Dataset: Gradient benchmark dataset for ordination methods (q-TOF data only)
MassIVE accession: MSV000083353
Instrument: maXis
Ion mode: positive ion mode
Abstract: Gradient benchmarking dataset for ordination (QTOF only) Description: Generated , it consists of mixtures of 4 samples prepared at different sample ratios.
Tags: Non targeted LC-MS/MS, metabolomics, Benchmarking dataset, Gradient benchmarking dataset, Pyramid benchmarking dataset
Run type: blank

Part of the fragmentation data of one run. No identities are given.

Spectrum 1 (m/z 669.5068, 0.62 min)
622.029=100
602.012=19
623.037=14
539.999=9
621.935=6
413.970=5
477.995=4
624.040=3
582.012=3
541.030=3
393.960=3

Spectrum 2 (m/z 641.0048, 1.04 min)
602.025=100
582.016=14
603.034=13
637.983=11
455.989=9
540.006=8
522.000=6
601.954=6
562.000=5
542.027=5
321.214=5
519.985=4
622.021=4

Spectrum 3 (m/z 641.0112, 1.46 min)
602.021=100
582.014=20
603.026=20
518.005=14
637.983=8
373.973=7
538.018=7
542.010=7
601.955=6
362.230=6
521.993=5
604.009=5
167.016=5
517.962=4

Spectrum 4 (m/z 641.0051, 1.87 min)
602.021=100
518.005=19
582.018=19
562.014=11
540.019=11
603.019=10
455.990=9
542.021=9
617.964=5
521.994=5

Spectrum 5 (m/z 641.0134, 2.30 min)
602.021=100
603.033=20
582.013=13
619.959=11
540.008=10
393.988=6
330.003=6
519.998=6
538.014=6
456.009=5
360.979=5
203.802=5
125.990=4

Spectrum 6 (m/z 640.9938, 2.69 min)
602.023=100
582.015=16
603.027=14
562.009=9
637.972=8
640.987=8
619.963=7
538.016=6
415.983=6
455.983=6
435.991=6
542.015=5
622.042=5
351.960=5

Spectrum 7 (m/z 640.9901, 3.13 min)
602.021=100
603.023=14
518.003=13
582.028=12
542.003=9
562.010=8
337.202=7
478.018=6
455.988=6
617.974=6
539.999=5
371.959=5
622.035=5
309.948=5

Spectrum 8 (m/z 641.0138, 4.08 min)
602.025=100
518.011=10
582.014=8
603.023=8
562.013=8
601.955=8
542.015=7
395.972=7
223.094=6
269.138=6
540.009=5
637.972=5

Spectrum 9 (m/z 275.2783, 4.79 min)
275.275=100
256.264=90
212.237=30
88.074=28
106.087=27
102.090=22
201.922=22
230.249=19
203.943=11
257.270=11
231.251=10
183.908=9
97.061=9
173.037=8

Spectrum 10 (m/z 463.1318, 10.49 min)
225.043=100
299.061=89
223.063=35
281.052=27
300.065=17
207.031=16
226.046=16
184.954=11
285.016=11
227.042=10
301.059=10
167.054=10
355.071=9
283.033=7

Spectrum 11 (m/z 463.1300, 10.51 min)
225.044=100
299.062=95
223.063=54
281.051=30
300.063=24
207.031=22
226.044=19
285.011=19
301.060=13
283.031=11
227.035=8
224.067=8
282.050=7
167.055=7

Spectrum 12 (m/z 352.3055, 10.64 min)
95.086=100
121.100=70
109.102=62
153.128=41
107.086=35
335.295=34
93.070=23
209.187=23
149.131=22
81.069=20
145.103=19
147.117=17
133.100=16
97.065=15

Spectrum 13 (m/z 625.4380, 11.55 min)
622.029=100
623.031=35
540.006=14
477.991=5
558.017=5
541.012=4
475.992=4
393.972=4

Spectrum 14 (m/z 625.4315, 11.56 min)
622.029=100
623.031=34
540.006=14
477.989=7
558.017=5
541.007=5
393.969=3
475.995=3

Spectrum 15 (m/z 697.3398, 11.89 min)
659.288=100
581.240=26
660.291=14
637.307=11
393.085=9
525.186=7
638.311=7
582.249=6
337.018=5
147.116=4

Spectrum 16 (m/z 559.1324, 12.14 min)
559.130=100
301.060=9
225.043=7
287.011=5
227.040=4
300.069=3
268.999=3
226.047=3
288.011=3
358.067=3
357.069=3
223.060=3
355.077=3
285.001=2

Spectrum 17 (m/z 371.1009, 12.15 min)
285.010=100
299.059=52
266.997=49
268.979=35
286.014=20
167.051=20
283.030=12
281.052=12
149.045=11
287.007=11
169.039=9
250.971=9
284.020=9
300.064=8

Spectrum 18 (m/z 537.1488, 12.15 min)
285.008=100
355.069=89
225.043=61
299.060=60
223.062=52
266.997=31
356.068=24
286.008=24
357.058=19
226.044=17
281.050=17
287.007=14
301.063=13
224.066=11

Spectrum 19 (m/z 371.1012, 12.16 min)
285.009=100
266.999=46
268.980=42
299.061=38
286.008=19
283.028=18
281.053=17
287.007=11
225.043=11
169.032=10
167.056=9
269.980=9
250.966=9
265.019=9

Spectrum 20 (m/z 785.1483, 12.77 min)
184.073=100
785.149=15
125.002=4
185.078=3

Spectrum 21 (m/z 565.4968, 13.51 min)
212.164=100
282.277=53
310.312=43
283.281=17
319.295=14
194.152=14
299.302=13
184.169=11
327.335=11
311.313=11
213.165=9
230.172=9
281.298=8
336.321=8

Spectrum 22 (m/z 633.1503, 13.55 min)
633.149=100
357.066=8
223.064=5
356.073=4
301.063=4
299.061=3
225.049=3
358.068=3
285.011=3
355.066=3
287.007=3
286.011=3
227.044=3
359.025=2

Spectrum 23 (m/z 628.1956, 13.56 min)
355.069=100
223.064=66
299.061=60
285.010=54
225.043=36
356.071=34
359.028=28
357.069=21
300.062=14
267.000=14
371.100=13
281.054=13
286.013=10
224.064=10

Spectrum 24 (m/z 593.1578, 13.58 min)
285.009=100
355.071=85
299.059=84
239.093=57
267.002=34
356.069=32
167.055=31
300.061=24
221.085=23
281.049=22
344.979=22
149.046=22
286.009=21
357.059=18

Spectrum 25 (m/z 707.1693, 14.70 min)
707.168=100
223.065=19
357.069=16
551.341=14
355.072=12
356.074=11
225.044=10
300.061=8
167.057=8
495.265=8
552.330=7
607.395=7
299.058=6
496.272=6

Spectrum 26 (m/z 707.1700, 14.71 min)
707.170=100
357.068=8
299.066=6
355.071=5
356.067=5
223.063=4
301.063=4
361.029=4
285.008=4
359.026=4
225.044=3
358.071=3
360.030=3
300.067=3

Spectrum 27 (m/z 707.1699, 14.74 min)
707.168=100
357.068=9
355.071=7
356.071=6
223.062=4
361.027=4
299.062=4
358.070=4
301.060=3
360.029=3
285.010=3
300.063=3
359.023=3
287.006=3

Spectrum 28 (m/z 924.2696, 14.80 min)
355.070=100
359.027=39
299.062=38
356.073=33
429.089=27
922.008=21
285.010=20
430.089=19
223.064=18
371.103=16
357.061=14
373.081=13
445.118=11
225.041=11

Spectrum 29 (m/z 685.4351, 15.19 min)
685.435=100

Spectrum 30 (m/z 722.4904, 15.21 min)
685.434=100
551.326=32
495.265=31
607.395=19
552.330=13
663.448=10
496.271=10
608.395=10
664.459=8
439.201=6

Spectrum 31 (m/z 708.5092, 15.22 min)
551.327=100
495.266=83
607.389=81
663.452=48
552.333=35
608.394=34
664.456=26
496.266=25
439.203=16
553.334=11
609.399=8
440.210=6
665.454=6
495.149=5

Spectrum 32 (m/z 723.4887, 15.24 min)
685.434=100
686.438=20
495.266=17
551.327=15
607.390=12
663.453=7
552.332=6
608.392=5
496.270=5
439.200=3

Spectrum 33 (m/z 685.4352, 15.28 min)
685.435=100

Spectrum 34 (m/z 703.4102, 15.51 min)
671.383=100
703.411=72
672.387=51
645.368=26
689.398=17
483.229=15
631.318=12
228.143=11
497.280=10
701.423=9
646.363=8
686.405=7
229.151=6
673.399=6

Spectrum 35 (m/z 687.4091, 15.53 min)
685.435=100

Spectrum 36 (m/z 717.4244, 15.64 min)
702.403=100
669.402=98
670.410=71
703.407=60
497.279=36
402.289=30
416.311=16
687.410=16
671.413=15
717.419=15
228.151=14
704.411=12
481.251=10
498.277=8

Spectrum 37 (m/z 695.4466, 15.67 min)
535.296=100
591.358=87
647.425=82
479.235=55
536.297=41
592.363=31
648.422=30
509.239=21
480.243=16
423.168=14
527.253=12
403.208=12
453.185=11
367.114=10

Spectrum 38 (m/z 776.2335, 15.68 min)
355.070=100
299.063=52
223.062=41
356.070=39
359.026=39
285.012=30
429.091=29
371.103=27
341.017=16
357.069=15
149.046=15
167.053=14
702.412=13
225.048=13

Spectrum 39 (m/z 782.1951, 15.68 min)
782.186=100
356.074=16
357.063=14
355.070=13
358.066=12
360.035=11
287.002=11
299.062=9
301.060=9
300.062=8
373.105=7
362.030=6
361.030=6
372.096=5

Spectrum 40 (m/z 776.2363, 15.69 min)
355.070=100
299.061=54
359.028=44
223.064=35
356.072=26
285.008=24
371.103=24
429.087=18
300.065=16
357.068=15
225.043=15
281.051=13
360.030=12
167.057=11

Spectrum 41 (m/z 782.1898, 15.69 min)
782.189=100
357.068=15
356.072=11
355.072=8
301.060=7
300.062=6
361.025=6
299.064=5
287.005=4
358.068=4
359.026=4
223.061=4
225.064=4
226.046=3

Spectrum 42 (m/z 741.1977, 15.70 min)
299.062=100
359.029=53
300.062=41
239.093=30
281.048=26
225.041=25
167.054=23
415.036=22
360.024=18
149.046=15
341.016=14
647.418=14
695.444=14
639.385=14

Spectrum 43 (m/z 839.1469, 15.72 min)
781.192=100
782.191=61
783.183=58
784.196=17
783.083=8
541.117=6
259.020=6
785.210=5

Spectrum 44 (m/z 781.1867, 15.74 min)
781.187=100
357.070=29
355.069=23
356.071=17
299.064=17
223.065=13
361.029=12
301.061=12
300.062=10
359.030=8
224.065=7
358.068=7
286.011=7
373.101=7

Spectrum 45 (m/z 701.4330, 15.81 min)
701.431=100
671.387=5
699.633=3
137.059=3
672.349=2
438.192=2
672.401=2
247.130=2
483.230=2
477.257=2
671.342=2

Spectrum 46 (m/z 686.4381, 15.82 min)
685.435=100
686.438=49
685.282=2
685.235=1

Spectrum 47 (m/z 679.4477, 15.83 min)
549.313=100
495.265=85
605.379=84
493.249=73
551.322=61
550.314=41
661.437=37
606.379=36
494.261=28
663.447=28
607.400=26
496.266=25
437.185=24
662.440=19

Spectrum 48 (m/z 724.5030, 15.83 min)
685.436=100
686.438=34
495.263=13
551.324=8
605.377=7
549.311=6
607.391=6
661.437=5
687.446=4
496.268=4
608.402=3
552.332=3

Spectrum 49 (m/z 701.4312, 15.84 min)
701.430=100
671.386=2
226.958=1
672.377=1

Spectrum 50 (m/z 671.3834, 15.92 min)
671.383=100
209.076=4
417.325=4
286.817=4
95.086=3
361.965=3
274.036=3

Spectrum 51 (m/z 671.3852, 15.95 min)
671.383=100
669.571=1
237.119=1

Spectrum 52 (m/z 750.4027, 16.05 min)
709.380=100
710.380=41
711.382=40
712.389=12
647.445=5
693.379=5
694.367=4
443.157=4
693.352=4
710.291=4
713.398=4

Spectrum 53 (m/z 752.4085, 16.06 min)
709.379=100
711.379=66
710.377=53
712.387=23
693.349=5
713.401=5
695.356=5
711.284=4
752.408=4

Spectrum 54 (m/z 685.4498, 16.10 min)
209.078=100
239.133=82
193.084=80
137.063=76

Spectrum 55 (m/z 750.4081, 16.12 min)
709.381=100
710.384=54
711.379=45
712.384=17
693.351=4
713.387=4

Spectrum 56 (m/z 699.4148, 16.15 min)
699.413=100
567.321=3
175.031=3
140.063=3

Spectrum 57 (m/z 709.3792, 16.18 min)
551.328=100
495.270=84
607.388=62
552.332=41
663.463=32
496.267=28
608.385=28
439.203=19
664.454=16
707.407=11
707.466=8
609.397=7
706.517=7
553.370=6

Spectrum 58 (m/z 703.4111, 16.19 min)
671.379=100
701.429=59
672.385=38
700.416=23
645.374=21
703.417=21
685.403=19
483.222=13
673.384=10
686.416=8
123.039=5
484.247=5
631.294=4
277.039=4

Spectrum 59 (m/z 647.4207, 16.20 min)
535.294=100
647.428=69
591.366=52
592.366=43
536.304=36
479.239=33
423.170=20
480.234=14
347.179=10
593.353=8
123.038=8
481.221=8
645.497=7
441.298=6

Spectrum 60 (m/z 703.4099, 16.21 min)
671.381=100
672.385=47
701.429=22
703.408=21
685.397=15
645.369=14
483.226=12
673.387=8
686.395=7
700.422=6
646.372=5
481.246=5
228.148=4
687.404=4

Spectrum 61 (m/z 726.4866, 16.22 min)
685.435=100
686.437=50
647.422=17
648.424=11
687.444=10
591.356=10
535.297=3

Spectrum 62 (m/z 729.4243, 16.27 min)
685.433=100
686.439=74
729.425=50
687.436=29
683.416=12
647.417=7
687.386=5
686.352=3
648.423=3

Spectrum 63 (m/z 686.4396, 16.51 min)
686.439=100
175.956=3
684.537=3
363.136=3
369.189=3
223.101=2

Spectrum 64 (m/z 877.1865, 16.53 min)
541.122=100
542.118=45
467.095=40
359.055=35
433.076=25
469.098=18
543.115=17
434.079=14
468.100=13
615.134=13
285.041=11
616.143=9
211.025=8
216.922=7

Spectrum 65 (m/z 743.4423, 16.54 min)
743.440=100
702.405=16
741.482=11
683.414=7
686.430=7
253.148=5
648.419=5
696.433=5
195.093=4
372.012=4

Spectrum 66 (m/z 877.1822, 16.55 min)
541.120=100
542.118=50
467.105=34
433.072=33
543.119=26
359.052=23
360.058=19
468.099=14
615.146=12
434.077=12
544.121=10
136.999=10
435.082=9
285.040=8

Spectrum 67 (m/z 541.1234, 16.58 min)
541.121=100
311.294=16
283.261=9
301.062=7
256.262=6
117.959=6
272.962=6
312.293=6
299.058=6
159.961=6
209.079=5
239.093=5
213.006=5
168.053=5
